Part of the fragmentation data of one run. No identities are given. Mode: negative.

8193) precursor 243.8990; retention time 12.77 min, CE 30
61.987 100
243.899 42
197.906 41

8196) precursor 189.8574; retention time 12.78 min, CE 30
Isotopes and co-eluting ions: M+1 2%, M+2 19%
143.864 100
161.875 53
61.987 18
189.857 14

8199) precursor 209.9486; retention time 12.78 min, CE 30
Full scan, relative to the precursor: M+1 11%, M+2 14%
61.987 100
209.949 73

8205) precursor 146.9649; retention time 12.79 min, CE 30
61.987 100

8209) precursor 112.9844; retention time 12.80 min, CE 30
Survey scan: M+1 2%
68.994 100
67.701 41
54.001 41
106.672 41

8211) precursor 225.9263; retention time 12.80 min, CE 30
61.987 100
225.926 60

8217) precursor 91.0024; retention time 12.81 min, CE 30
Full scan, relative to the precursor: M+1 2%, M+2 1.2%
56.473 100

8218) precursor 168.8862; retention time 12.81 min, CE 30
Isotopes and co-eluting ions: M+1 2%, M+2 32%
122.893 100
61.987 10

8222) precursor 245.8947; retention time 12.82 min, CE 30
61.987 100
199.901 39
245.895 37

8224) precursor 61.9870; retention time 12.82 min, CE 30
61.987 100

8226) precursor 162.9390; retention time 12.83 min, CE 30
61.987 100

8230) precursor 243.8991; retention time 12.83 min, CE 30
61.987 100
197.906 41
243.899 40

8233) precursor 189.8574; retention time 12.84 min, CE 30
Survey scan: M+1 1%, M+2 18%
143.864 100
161.875 49
61.987 17
189.857 15

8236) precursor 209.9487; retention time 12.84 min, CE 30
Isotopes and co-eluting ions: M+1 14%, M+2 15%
61.987 100
209.949 71

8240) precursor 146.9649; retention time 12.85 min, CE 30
61.987 100

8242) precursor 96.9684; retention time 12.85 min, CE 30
78.958 100
96.968 14

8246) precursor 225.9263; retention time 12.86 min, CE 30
61.987 100
225.926 57

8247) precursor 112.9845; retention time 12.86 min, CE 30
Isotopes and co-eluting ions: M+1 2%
68.994 100
54.596 59
98.520 56

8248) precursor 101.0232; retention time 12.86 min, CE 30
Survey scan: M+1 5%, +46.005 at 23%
73.028 100
59.013 58
101.023 25
79.935 13

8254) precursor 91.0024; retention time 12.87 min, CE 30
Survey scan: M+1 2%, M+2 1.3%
65.975 100
54.546 93

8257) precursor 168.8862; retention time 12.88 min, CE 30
122.893 100
61.987 10

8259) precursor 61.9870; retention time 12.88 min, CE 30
61.987 100

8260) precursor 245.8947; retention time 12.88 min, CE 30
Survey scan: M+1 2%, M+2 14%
61.987 100
199.901 40
245.895 36

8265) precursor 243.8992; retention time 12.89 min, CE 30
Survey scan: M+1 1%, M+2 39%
61.987 100
197.906 46
243.899 44

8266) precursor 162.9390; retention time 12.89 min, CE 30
61.987 100

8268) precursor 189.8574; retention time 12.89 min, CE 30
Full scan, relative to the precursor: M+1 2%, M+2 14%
143.864 100
161.875 50
61.987 18
189.858 15

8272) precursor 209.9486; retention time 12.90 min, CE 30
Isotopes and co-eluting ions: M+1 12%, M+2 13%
61.987 100
209.949 76

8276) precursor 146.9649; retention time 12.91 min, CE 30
61.987 100

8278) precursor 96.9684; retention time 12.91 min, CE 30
78.958 100
96.969 14

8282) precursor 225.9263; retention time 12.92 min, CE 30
61.987 100
225.926 66

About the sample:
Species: Arabidopsis thaliana
Mass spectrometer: Thermo Q Exactive HF hybrid Orbitrap
Sample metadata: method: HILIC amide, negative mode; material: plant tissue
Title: Arabidopsis Nit1 knockout metabolomics
Repository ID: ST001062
